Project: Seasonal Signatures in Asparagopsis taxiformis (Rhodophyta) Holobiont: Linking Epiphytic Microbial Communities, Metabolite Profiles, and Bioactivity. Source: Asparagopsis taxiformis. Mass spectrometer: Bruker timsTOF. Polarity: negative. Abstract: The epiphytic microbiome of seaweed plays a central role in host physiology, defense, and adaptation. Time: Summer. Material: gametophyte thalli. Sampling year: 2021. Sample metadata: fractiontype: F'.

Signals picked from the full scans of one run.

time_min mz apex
5.81 453.0297 2.2e3
5.81 596.7050 2.0e3
5.81 405.8122 1.2e3
5.83 628.6947 3.6e3
5.83 244.8283 1.6e3
5.85 444.6578 3.7e3
5.85 450.6524 3.1e3
5.85 174.8413 3.0e3
5.85 225.1135 2.9e3
5.85 546.5917 2.8e3
5.85 170.8452 2.7e3
5.85 401.2334 2.6e3
5.85 566.7312 2.2e3
5.85 548.5887 1.9e3
5.87 179.1077 4.3e3
5.87 557.0407 2.7e3
5.87 621.6538 2.1e3
5.87 618.6916 2.0e3
5.87 576.6810 1.9e3
5.89 406.8083 4.5e3
5.89 559.0404 2.9e3
5.89 213.0043 2.8e3
5.89 614.7176 1.8e3
5.89 608.6363 1.7e3
5.89 616.6937 1.5e3
5.89 574.6831 1.4e3
5.91 606.6381 1.7e3
5.91 636.9670 1.5e3
5.92 345.1714 4.0e3
5.92 484.7910 3.0e3
5.92 638.9656 2.2e3
5.92 208.9081 1.6e3
5.92 702.6303 1.4e3
5.94 473.8712 3.9e3
5.94 482.7932 3.0e3
5.94 560.7788 1.9e3
5.94 504.7789 1.8e3
5.94 482.7393 1.8e3
5.96 494.8136 2.5e3
5.96 244.9059 1.2e3
5.98 379.2127 2.0e3
5.99 660.5003 4.9e3
5.99 658.5015 4.0e3
5.99 662.4972 3.6e3
5.99 375.1565 3.5e3
5.99 552.6797 1.9e3
5.99 656.5032 1.9e3
6.01 334.8966 4.3e3
6.01 518.7431 2.0e3
6.01 392.8445 1.8e3
6.01 166.9575 1.1e3
6.03 185.1546 4.4e3
6.05 250.7534 1.8e3
6.05 333.2075 1.4e3
6.07 676.6316 4.2e3
6.07 678.6287 3.8e3
6.07 680.6254 2.1e3
6.07 674.6313 2.1e3
6.07 252.7518 1.8e3
6.07 682.6079 1.1e3
6.08 381.1097 4.7e3
6.08 400.8680 2.6e3
6.08 440.8614 1.9e3
6.08 502.7810 1.5e3
6.10 531.8767 2.4e3
6.10 329.1509 1.9e3
6.10 263.1658 1.7e3
6.12 331.1920 3.7e3
6.12 239.1289 3.0e3
6.12 209.1551 2.8e3
6.12 301.2386 2.6e3
6.14 559.0546 3.3e3
6.14 291.1605 2.8e3
6.14 620.6612 1.7e3
6.14 114.9341 1.5e3
6.14 375.2177 1.4e3
6.16 561.0547 3.4e3
6.16 436.9070 3.2e3
6.16 438.9041 1.8e3
6.16 367.2493 1.8e3
6.18 313.2387 1.6e3
6.20 337.2383 3.7e3
6.20 496.8289 1.9e3
6.20 310.8778 1.3e3
6.20 618.6925 1.2e3
6.20 295.1916 1.1e3
6.21 460.6711 4.0e3
6.21 462.6687 2.5e3
6.21 458.6736 2.2e3
6.21 257.1760 1.6e3
6.23 385.9528 3.0e3
6.23 590.6958 1.7e3
6.23 616.7113 1.3e3
6.25 269.2124 2.2e3
6.25 204.9135 2.2e3
6.25 586.9553 1.9e3
6.25 572.5018 1.8e3
6.25 588.6983 1.8e3
6.26 265.1807 4.4e3
6.26 501.1116 2.3e3
6.26 590.5943 2.0e3
6.26 614.7155 1.7e3
6.26 474.9938 1.7e3
6.29 292.1920 5.1e3
6.29 328.9042 4.5e3
6.29 324.9082 4.2e3
6.29 352.2136 3.3e3
6.29 592.5938 2.2e3
6.29 692.6058 2.2e3
6.29 361.2019 1.5e3
6.29 658.7407 1.4e3
6.31 584.7029 4.1e3
6.31 754.5398 3.9e3
6.31 502.7801 3.3e3
6.31 504.7784 3.2e3
6.31 586.7017 3.2e3
6.31 634.7352 2.6e3
6.31 249.1494 2.0e3
6.31 656.7428 1.8e3
6.31 415.1152 1.7e3
6.31 640.9824 1.2e3
6.33 602.6978 4.1e3
6.33 598.7023 4.0e3
6.33 520.7739 3.0e3
6.33 312.9147 2.7e3
6.33 518.7755 2.6e3
6.33 676.5933 1.5e3
6.33 682.6233 1.3e3
6.35 764.5117 4.1e3
6.35 757.5220 3.6e3
6.35 223.0282 3.0e3
6.35 313.1812 2.7e3
6.35 305.1758 2.5e3
6.35 100.9862 1.9e3
6.35 640.9777 1.5e3
6.35 350.8703 1.0e3
6.37 294.9041 4.6e3
6.37 608.6907 1.2e3
6.38 628.7304 5.0e3
6.38 415.1512 1.8e3
6.42 359.1619 2.4e3
6.44 686.6841 4.2e3
6.44 688.6842 2.3e3
6.44 684.6863 2.0e3
6.44 646.7574 1.2e3
6.46 446.8099 3.0e3
6.46 134.8948 1.4e3
6.47 682.9378 2.5e3
6.47 511.0012 2.5e3
6.47 684.9360 2.1e3
6.47 211.1701 1.4e3
6.49 276.7996 4.5e3
6.49 444.8114 3.6e3
6.49 589.0318 2.2e3
6.49 292.8143 2.0e3
6.49 570.6893 2.0e3
6.49 734.6700 1.3e3
6.49 440.8607 1.2e3
6.51 122.9677 5.1e3
6.51 670.5196 4.3e3
6.51 678.5120 3.8e3
6.51 662.6152 3.6e3
6.51 664.6130 3.2e3
6.51 267.1966 3.1e3
6.51 462.6685 2.4e3
6.51 162.9602 2.2e3
6.51 458.6733 2.2e3
6.51 475.9576 1.7e3
6.51 290.8161 1.6e3
6.51 608.6599 1.4e3
6.53 660.6074 1.8e3
6.55 241.2175 4.5e3
6.55 383.1246 2.5e3
6.55 652.6311 1.3e3
6.57 459.9444 3.3e3
6.57 562.6626 3.3e3
6.57 814.4578 3.0e3
6.57 824.4495 2.5e3
6.57 774.5074 1.5e3
6.59 357.2071 3.9e3
6.59 257.1549 3.2e3
6.59 455.9484 3.1e3
6.59 126.9222 2.8e3
6.59 387.2537 1.8e3
6.59 776.5084 1.2e3
6.61 297.2437 4.2e3
6.61 271.2282 3.5e3
6.61 124.9246 3.1e3
6.61 138.9406 1.8e3
6.63 473.0731 2.6e3
6.63 622.9937 2.2e3
6.65 526.6824 5.1e3
6.65 425.1584 4.3e3
6.65 259.1918 3.4e3
6.65 371.0727 3.3e3
6.65 822.3965 2.8e3
6.65 385.1664 2.7e3
6.65 513.0777 2.2e3
6.65 465.0914 2.0e3
6.67 824.3944 2.8e3
6.67 244.8277 1.5e3
6.70 570.6738 3.0e3
6.70 151.1129 1.6e3
6.70 315.1975 1.4e3
6.71 572.6723 2.7e3
6.71 269.0786 2.5e3
6.71 832.4703 2.5e3
6.71 140.9783 2.0e3
6.73 409.2265 3.6e3
6.73 237.1131 2.3e3
6.73 244.9066 1.3e3
6.75 680.5858 4.8e3
6.75 682.5818 3.8e3
6.75 600.6561 3.0e3
6.75 684.5791 2.5e3
6.77 678.5897 3.1e3
6.77 357.2069 2.2e3
6.79 295.2285 2.6e3
6.79 238.7540 1.7e3
6.79 138.9405 1.6e3
6.82 720.5349 4.3e3
6.82 732.5228 3.8e3
6.82 774.5140 2.9e3
6.82 478.7894 1.9e3
6.86 282.9617 4.5e3
6.86 284.9593 4.4e3
6.86 464.8205 4.4e3
6.86 284.9773 2.5e3
6.86 374.7693 2.1e3
6.86 376.7680 2.0e3
6.89 158.8451 5.2e3
6.89 594.9636 4.2e3
6.89 462.8223 3.8e3
6.89 472.9795 3.4e3
6.89 589.7320 3.2e3
6.89 296.8419 2.9e3
6.89 292.8458 2.7e3
6.89 576.7343 2.4e3
6.89 586.7567 2.3e3
6.89 587.7343 2.1e3
6.89 650.6525 2.0e3
6.89 591.7296 1.8e3
6.89 258.8440 1.6e3
6.89 244.8280 1.6e3
6.89 676.5928 1.4e3
6.92 494.8081 4.6e3
6.92 500.8033 3.8e3
6.92 544.7931 3.0e3
6.92 658.6466 1.9e3
6.92 351.1613 1.8e3
6.92 166.9576 1.1e3
6.94 433.2596 3.7e3
6.94 744.8057 3.0e3
6.94 742.8069 2.1e3
6.96 247.1708 3.0e3
6.96 285.2073 2.9e3
6.96 240.7518 1.2e3
6.99 257.1402 2.6e3
6.99 538.5818 2.3e3
7.00 247.1344 4.1e3
7.00 461.1203 2.4e3
7.00 371.2076 1.9e3
7.00 151.1130 1.5e3
7.00 538.7367 1.3e3
7.02 624.6561 2.2e3
7.02 622.6571 1.9e3
7.02 546.7263 1.9e3
7.02 460.8079 1.2e3
7.04 331.1915 1.9e3
7.04 336.9722 1.8e3
7.04 514.8173 1.7e3
7.08 281.1737 3.0e3
7.08 281.2128 2.9e3
7.08 456.8116 2.8e3
7.08 458.8098 2.8e3
7.08 516.8153 1.7e3
7.08 286.7395 1.6e3
7.08 357.1703 1.5e3
7.10 315.2542 5.0e3
7.10 449.3121 2.5e3
7.10 217.1813 2.4e3
7.10 274.1820 2.0e3
7.10 124.9245 1.3e3
7.12 297.2438 4.5e3
7.12 311.2233 1.5e3
7.12 208.9083 1.4e3
7.12 184.8636 1.3e3
7.14 255.1241 1.5e3
7.14 138.9406 1.5e3
7.14 195.1390 1.3e3
7.16 370.8960 5.0e3
7.16 470.7245 3.8e3
7.16 312.2548 3.3e3
7.16 467.1061 3.2e3
7.16 368.8981 2.5e3
7.18 397.2269 4.2e3
7.18 614.4948 2.9e3
7.18 622.4855 2.8e3
7.18 382.7430 2.4e3
7.18 376.7495 2.3e3
7.18 323.1504 1.8e3
7.20 235.1342 3.8e3
7.20 445.1249 2.6e3
7.20 351.2199 1.9e3
7.24 592.6289 2.6e3
7.24 590.6305 2.5e3
7.24 351.1814 1.3e3
7.26 221.1552 5.2e3
7.26 547.1108 2.2e3
7.26 545.1111 1.4e3
7.26 118.9268 1.2e3
7.28 712.5458 2.7e3
7.28 720.5410 2.0e3
7.30 361.0672 4.7e3
7.30 620.6063 2.1e3
7.30 622.6041 1.6e3
7.30 798.4684 1.3e3
7.30 754.5202 1.1e3
7.31 385.1359 2.6e3
7.31 618.6086 1.9e3
7.31 616.6108 1.4e3
7.31 796.4696 1.3e3
7.33 482.7276 4.9e3
7.33 486.7237 4.4e3
7.33 387.1333 2.8e3
7.37 195.1754 2.2e3
7.37 320.2313 1.7e3
7.37 640.5284 1.5e3
7.37 365.2332 1.2e3
7.41 180.0789 3.1e3
7.41 307.2284 1.7e3
7.41 379.1929 1.6e3
7.45 283.2279 3.7e3
7.45 477.6459 3.4e3
7.45 473.6493 3.1e3
7.47 363.2182 1.5e3
7.47 244.8281 1.3e3
7.49 604.6469 4.0e3
7.49 445.1229 2.7e3
7.49 608.6433 2.2e3
7.49 441.3011 1.8e3
7.50 337.2051 5.0e3
7.50 606.6450 4.0e3
7.50 728.5283 2.6e3
7.50 724.5313 2.3e3
7.50 602.6484 2.0e3
7.50 734.5564 1.9e3
7.50 640.6222 1.7e3
7.50 642.6211 1.5e3
7.50 285.2433 1.2e3
7.52 469.1222 3.5e3
7.52 726.5283 3.5e3
7.52 732.5582 3.0e3
7.52 401.3061 2.8e3
7.52 447.1399 2.5e3
7.54 730.5592 3.7e3
7.54 728.5626 3.0e3
7.54 423.1751 1.9e3
7.54 184.8639 1.4e3
7.56 425.1736 2.2e3
7.58 345.2070 2.5e3
7.58 351.2538 2.3e3
7.65 287.2231 2.9e3
7.65 295.1554 2.7e3
7.68 337.2384 5.1e3
7.68 658.6580 4.5e3
7.68 660.6548 4.5e3
7.68 441.1424 3.8e3
7.68 439.1445 3.3e3
7.68 656.6587 2.8e3
7.68 339.2543 2.5e3
7.68 507.1147 1.9e3
7.68 505.1163 1.8e3
7.68 267.2334 1.4e3
7.68 427.2698 1.4e3
7.70 345.2469 2.4e3
7.72 111.0452 5.2e3
7.72 321.2438 3.8e3
7.74 321.2109 2.8e3
7.74 340.2862 2.4e3
7.76 281.2487 2.9e3
7.78 449.1911 3.4e3
7.78 451.1884 3.2e3
7.78 618.6076 1.8e3
7.78 361.2022 1.6e3
7.80 487.1656 2.4e3
7.80 616.6106 2.2e3
7.82 263.1657 3.2e3
7.84 485.1671 1.8e3
7.86 221.1546 3.3e3
7.86 726.5297 2.5e3
7.86 323.2021 2.2e3
7.86 425.1570 1.9e3
7.88 447.1380 4.7e3
7.90 247.1711 2.4e3
7.92 295.2281 3.8e3
7.96 598.7936 4.9e3
7.96 419.2809 3.2e3
7.96 596.7964 3.0e3
7.96 236.1058 1.3e3
